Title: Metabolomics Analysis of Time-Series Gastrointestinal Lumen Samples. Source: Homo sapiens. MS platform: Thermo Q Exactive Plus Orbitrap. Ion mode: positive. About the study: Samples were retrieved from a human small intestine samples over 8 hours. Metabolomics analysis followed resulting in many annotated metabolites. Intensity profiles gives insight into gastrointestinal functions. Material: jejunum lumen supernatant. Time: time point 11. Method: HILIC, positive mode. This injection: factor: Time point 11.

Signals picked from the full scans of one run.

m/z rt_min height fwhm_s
113.1638 5.47 3.3e6 3
217.0688 5.47 3.2e6 3
522.3570 5.48 1.5e7 2
383.3279 5.49 3.9e6 2
72.0810 5.49 3.3e6 2
510.3569 5.49 3.3e6 2
520.3413 5.51 2.5e7 2
496.3411 5.52 2.2e7 3
595.3507 5.53 1.2e7 6
517.3318 5.54 2.1e8 3
464.2840 5.54 1.8e8 3
500.3052 5.54 1.8e8 3
482.2946 5.54 9.5e7 3
485.2885 5.55 4.7e6 2
591.3192 5.56 7.0e6 3
524.3724 5.57 3.0e7 2
593.3350 5.57 7.7e6 4
104.1072 5.57 5.0e6 6
166.0728 5.57 3.8e6 3
522.3566 5.58 4.7e7 3
510.3567 5.60 3.0e7 2
122.0967 5.60 3.7e6 5
138.0917 5.60 7.7e6 2
520.3408 5.61 1.6e8 2
174.1493 5.61 5.9e6 4
465.2507 5.62 6.2e6 3
496.3408 5.63 2.6e8 2
100.0759 5.63 7.7e6 47
480.3098 5.64 4.5e6 2
518.3246 5.64 9.9e6 2
85.1323 5.65 3.5e7 3
494.3254 5.65 5.8e6 3
379.2964 5.65 4.6e6 2
575.3738 5.66 2.7e7 2
218.0817 5.66 6.5e6 3
558.3472 5.66 4.6e6 2
540.3367 5.66 4.2e6 2
522.3263 5.67 4.1e6 2
478.2940 5.67 3.3e7 2
306.2799 5.67 8.4e6 2
85.1324 5.68 3.5e7 3
523.3519 5.68 3.7e6 2
85.1324 5.71 1.5e7 4
76.0759 5.71 6.1e6 3
279.1711 5.71 1.9e7 3
556.3317 5.75 5.9e6 2
464.3017 5.75 9.3e6 4
122.0967 5.75 3.4e6 5
110.0603 5.76 1.0e8 5
111.0636 5.77 6.3e6 2
352.1611 5.77 4.9e6 4
539.3241 5.77 4.1e6 3
324.1298 5.77 3.5e6 4
279.1711 5.80 2.4e7 3
466.2998 5.82 7.8e6 2
581.2941 5.82 5.7e6 2
111.0637 5.83 4.0e6 5
475.2927 5.83 6.7e6 3
220.1198 5.87 3.6e6 3
468.2505 5.87 3.3e6 2
88.0759 5.88 3.5e6 18
454.2940 5.88 3.2e6 2
130.0979 5.90 2.3e7 3
554.3928 5.91 4.3e6 3
500.2868 5.92 5.4e6 2
344.2554 5.93 1.3e7 3
298.1155 5.93 3.5e6 3
220.1199 5.98 1.5e7 3
472.3143 6.00 3.2e6 2
466.3176 6.02 6.6e6 3
696.4182 6.03 3.2e7 2
355.2852 6.03 1.5e7 2
263.2378 6.03 4.8e6 2
337.2746 6.03 3.7e6 2
694.4028 6.06 4.6e6 2
430.2963 6.08 3.8e6 3
196.0975 6.08 3.4e6 6
265.1191 6.09 1.0e7 3
696.4183 6.10 1.3e7 2
370.1506 6.10 5.5e6 3
355.2853 6.10 3.6e6 2
160.1336 6.13 4.7e7 2
112.0508 6.14 9.6e6 3
533.3271 6.17 3.3e6 3
318.1822 6.18 2.2e7 3
245.1867 6.23 8.7e7 3
489.3659 6.23 5.4e6 2
265.1555 6.24 9.3e6 3
710.4966 6.26 1.1e7 2
140.0709 6.26 7.4e6 2
524.3706 6.27 1.6e7 5
510.3547 6.27 4.2e6 2
466.3174 6.28 7.3e8 3
483.3439 6.28 2.3e8 3
448.3068 6.28 2.1e8 3
430.2961 6.28 1.5e8 3
412.2855 6.28 5.1e7 3
116.5769 6.28 7.9e6 3
116.5796 6.28 5.3e6 3
91.0544 6.28 3.3e6 3
128.0623 6.28 3.3e6 3
462.2684 6.30 1.2e7 3
533.3268 6.30 1.7e8 3
516.3002 6.30 2.8e7 3
498.2895 6.30 2.7e7 3
480.2789 6.30 1.8e7 3
229.1189 6.33 3.3e6 4
279.1711 6.36 7.5e6 3
744.4812 6.36 4.0e6 3
342.2396 6.36 3.5e6 9
140.0901 6.37 2.2e8 2
511.3756 6.38 9.1e6 8
100.0759 6.38 7.4e6 7
547.3061 6.40 9.6e6 3
432.3120 6.40 2.1e7 3
414.3013 6.40 1.3e7 3
166.0867 6.43 2.1e7 3
759.2890 6.44 7.0e6 2
441.2243 6.47 4.4e6 2
263.1433 6.47 4.6e6 3
597.2891 6.47 3.9e6 2
358.1441 6.54 4.1e6 3
313.0861 6.54 3.8e6 3
407.2399 6.56 5.6e6 5
526.3154 6.56 3.8e6 2
261.0912 6.58 1.2e7 3
306.1491 6.58 4.0e6 3
304.1665 6.60 5.0e6 3
144.1023 6.63 3.3e6 3
576.3407 6.64 4.8e6 3
464.1926 6.69 6.5e6 3
74.0966 6.69 8.6e6 8
316.2239 6.71 3.3e6 3
74.0966 6.72 8.6e6 1
254.1618 6.76 4.9e6 3
74.0966 6.78 1.1e7 3
265.1555 6.79 6.2e6 3
231.1710 6.82 2.3e7 3
74.0966 6.82 1.3e7 3
679.3852 6.82 6.8e6 2
328.2240 6.83 3.3e6 19
74.0966 6.87 1.4e7 3
162.0554 6.87 5.2e6 3
354.1194 6.87 4.4e6 3
399.1773 6.87 3.3e6 2
295.1661 6.88 6.0e6 2
74.0966 6.88 1.3e7 1
74.0966 6.91 1.4e7 2
74.0966 6.92 1.7e7 3
111.0920 6.93 4.7e6 13
158.1180 6.94 5.9e6 3
450.1770 6.94 4.6e6 2
432.3118 6.96 7.5e6 2
629.4024 6.97 1.4e7 2
425.2768 6.97 6.3e6 4
414.3013 6.97 6.0e6 2
816.4664 6.97 4.2e6 2
450.3225 6.97 3.9e6 2
205.0977 6.98 6.0e7 3
188.0711 6.98 2.8e7 3
360.1927 6.99 1.5e7 6
213.1480 6.99 9.5e6 3
118.0654 6.99 3.3e6 4
212.1417 6.99 3.3e6 3
166.0866 7.00 2.8e8 3
120.0811 7.00 8.7e7 3
263.1398 7.00 4.6e7 6
380.2189 7.00 8.9e6 2
103.0544 7.00 7.7e6 2
131.1182 7.00 5.8e6 3
128.1312 7.00 3.6e6 1
174.1369 7.01 2.3e7 2
74.0966 7.01 2.1e7 7
103.0545 7.01 6.8e6 3
244.0935 7.03 5.0e6 3
112.0508 7.03 4.2e6 2
74.0966 7.06 2.5e7 6
152.0710 7.06 7.3e6 3
74.0966 7.08 2.5e7 3
122.9248 7.09 5.6e6 3
208.0143 7.12 7.9e6 3
132.1022 7.13 1.7e8 3
86.0966 7.13 4.9e7 3
142.1651 7.14 2.8e7 3
96.1594 7.14 7.5e6 3
607.3829 7.15 1.3e7 6
645.3390 7.15 4.2e6 6
144.1023 7.17 2.0e7 3
74.0966 7.19 3.0e7 4
111.0920 7.19 3.5e6 7
111.0919 7.26 3.7e6 36
74.0965 7.27 3.5e7 4
204.1236 7.28 3.6e7 3
207.1424 7.28 3.4e7 3
118.0864 7.30 6.0e8 3
86.0966 7.30 5.9e7 3
119.0898 7.30 3.2e7 3
235.1658 7.30 3.6e6 2
127.1430 7.31 1.4e8 3
96.1593 7.31 5.2e6 1
132.1022 7.32 1.4e8 3
229.1553 7.32 4.0e7 11
74.0966 7.32 3.4e7 2
142.1651 7.32 2.1e7 3
74.0966 7.37 3.9e7 4
144.1023 7.37 2.5e7 2
100.0759 7.38 5.8e6 15
479.2989 7.38 3.3e6 6
62.0604 7.39 4.0e6 3
249.1274 7.39 3.6e6 3
255.1346 7.41 4.1e6 2
237.1240 7.41 3.3e6 4
74.0966 7.48 4.2e7 2
217.1551 7.50 7.4e6 3
150.0585 7.52 8.1e6 2
150.0588 7.54 2.4e7 2
133.0321 7.54 4.6e6 3
138.0553 7.55 6.3e8 3
74.0966 7.55 4.5e7 8
100.0760 7.55 5.7e6 2
158.1090 7.55 4.2e6 3
237.1241 7.58 3.6e6 2
74.0966 7.60 3.8e7 2
74.0966 7.62 3.9e7 2
118.0865 7.63 5.1e6 8
236.1499 7.63 4.0e6 3
74.0966 7.65 4.5e7 4
271.0755 7.71 2.6e7 3
293.0575 7.71 1.4e7 3
74.0966 7.72 3.9e7 2
488.2515 7.72 4.1e6 9
74.0966 7.74 4.7e7 2
203.1396 7.76 5.1e6 6
74.0966 7.77 4.4e7 9
215.1395 7.77 6.3e6 12
146.0928 7.79 4.6e6 3
182.0817 7.82 4.7e6 12
116.0709 7.83 2.6e7 11
123.1148 7.83 8.2e6 4
90.9769 7.85 1.6e7 3
72.0810 7.85 3.7e6 4
189.1239 7.85 3.7e6 9
165.1317 7.85 4.3e7 8
162.1129 7.85 1.1e7 8
118.0865 7.86 1.5e7 11
126.1368 7.86 8.5e6 11
80.1312 7.86 4.7e6 6
226.9521 7.87 2.7e7 4
90.9769 7.87 2.2e7 2
158.9645 7.87 8.0e6 4
236.0722 7.87 5.4e6 7
162.0506 7.87 5.1e6 6
266.1606 7.87 4.3e6 8
187.1137 7.87 4.0e6 7
362.9273 7.87 3.7e6 4
160.0349 7.87 3.3e6 3
225.0352 7.87 8.4e6 6
123.1148 7.87 7.4e6 6
72.0810 7.87 3.9e6 8
271.0408 7.88 3.5e6 6
203.0531 7.91 6.2e7 4
277.0902 7.92 3.1e7 5
90.9769 7.95 3.3e6 2
217.0688 7.99 1.5e7 2
141.0662 7.99 8.5e6 3
479.1384 7.99 4.0e6 2
74.0966 8.00 5.3e7 7
213.1240 8.01 1.0e8 6
139.1233 8.01 4.7e6 30
219.1345 8.02 8.4e6 3
187.1082 8.05 5.8e7 2
261.1453 8.05 8.4e6 3
74.0966 8.06 4.7e7 2
113.1076 8.06 5.2e6 8
111.0920 8.06 4.6e6 43
175.1082 8.09 1.1e7 4
256.0823 8.10 1.2e7 3
277.0861 8.10 5.4e6 3
74.0966 8.11 4.6e7 4
357.2142 8.11 6.4e6 10
329.1828 8.11 4.6e6 6
260.1613 8.12 1.3e7 3
258.1093 8.13 1.9e7 2
276.1562 8.13 5.8e6 3
261.1453 8.13 3.5e6 3
303.1672 8.13 6.9e6 3
74.0966 8.15 4.4e7 2
279.1381 8.16 3.8e6 3
265.1224 8.16 3.7e6 4
219.1345 8.16 7.6e6 3
139.1233 8.16 3.8e6 5
176.0922 8.18 1.1e7 3
465.2832 8.18 3.9e6 5
90.0552 8.20 7.3e6 1
132.0771 8.20 2.7e8 3
135.0958 8.20 3.4e7 3
263.1470 8.20 2.0e7 2
133.0804 8.20 1.2e7 3
266.1660 8.20 4.8e6 2
377.2152 8.20 3.2e6 3
246.1456 8.21 1.2e7 5
90.0552 8.22 2.4e7 2
94.0803 8.23 1.1e7 3
260.1613 8.23 1.0e7 3
93.0740 8.23 9.1e6 3
74.0966 8.23 3.7e7 3
440.2515 8.23 7.3e6 4
205.1189 8.23 7.1e6 3
616.3107 8.23 3.6e6 18
187.1082 8.24 7.7e6 7
232.1298 8.25 1.3e7 4
266.1606 8.25 8.6e6 3
176.0922 8.25 2.2e7 3
269.1616 8.27 2.1e7 4
74.0966 8.28 3.5e7 2
247.1296 8.29 2.0e7 2
229.1189 8.29 6.3e6 3
281.1140 8.29 3.7e6 3
74.0966 8.29 3.5e7 6
280.1399 8.31 7.6e6 11
266.1606 8.33 1.8e7 3
118.0614 8.34 5.8e6 3
129.0661 8.36 6.9e7 3
100.0759 8.36 6.5e6 69
83.0606 8.36 5.2e6 4
130.0696 8.36 3.9e6 3
113.1076 8.36 3.8e6 8
217.1189 8.37 1.7e7 3
246.1456 8.37 4.2e6 3
74.0966 8.38 2.7e7 4
120.0658 8.39 2.6e7 4
102.0552 8.39 4.4e6 3
269.1616 8.40 8.1e6 5
489.2833 8.40 5.5e6 4
125.0972 8.40 3.7e6 3
173.0926 8.40 2.9e7 3
244.1299 8.41 4.4e6 3
247.1296 8.42 1.0e7 3
74.0966 8.44 2.7e7 5
343.1986 8.44 3.8e6 6
576.3005 8.44 4.9e6 3
333.1778 8.45 1.5e7 3
161.0925 8.47 1.8e7 3
113.1076 8.47 3.4e6 8
232.1299 8.48 4.0e6 3
400.2201 8.48 3.6e6 3
205.1189 8.48 1.1e7 3
276.1562 8.48 3.8e6 5
265.1225 8.49 8.9e6 3
76.0395 8.52 5.2e6 4
258.1109 8.52 3.4e6 3
365.1064 8.52 1.2e7 6
224.1135 8.53 1.6e7 6
206.1029 8.53 3.2e6 6
74.0966 8.55 2.6e7 2
289.1515 8.55 6.1e6 3
246.1455 8.55 2.4e7 3
113.1076 8.55 3.5e6 4
360.1510 8.56 1.3e7 4
233.1138 8.58 1.3e7 3
245.1139 8.60 1.9e7 3
74.0966 8.61 2.6e7 5
341.1829 8.61 1.9e7 11
191.1031 8.61 4.6e6 3
841.4228 8.62 3.3e6 5
678.3113 8.66 4.0e6 3
166.0537 8.67 1.8e7 4
227.1032 8.69 3.4e7 11
226.1192 8.69 2.8e7 10
266.1242 8.69 1.2e7 11
198.1242 8.70 9.7e6 3
131.0535 8.70 4.6e6 2
147.0767 8.72 2.7e8 4
258.1108 8.72 2.4e8 3
130.0502 8.72 1.3e8 4
84.0446 8.72 2.7e7 4
131.0535 8.72 6.8e6 3
152.1082 8.72 1.3e7 4
135.0816 8.72 4.9e6 3
203.1031 8.74 4.0e7 3
359.1934 8.75 4.3e6 3
244.1299 8.79 1.4e8 11
106.0501 8.79 1.6e7 4
230.1142 8.79 7.4e6 7
109.0690 8.79 5.0e6 3
255.1459 8.81 2.7e7 5
191.1031 8.82 3.2e6 4
74.0966 8.82 2.2e7 2
74.0966 8.84 2.3e7 8
269.1616 8.84 9.3e6 4
333.1777 8.84 5.3e6 3
133.0611 8.86 1.4e7 4
436.7466 8.88 9.0e6 3
151.0797 8.88 2.3e7 3
260.1978 8.88 1.6e7 3
153.0922 8.88 1.1e7 3
130.0503 8.88 1.0e7 6
361.1993 8.88 6.1e6 3
319.1410 8.88 3.9e6 4
133.0690 8.88 3.5e6 3
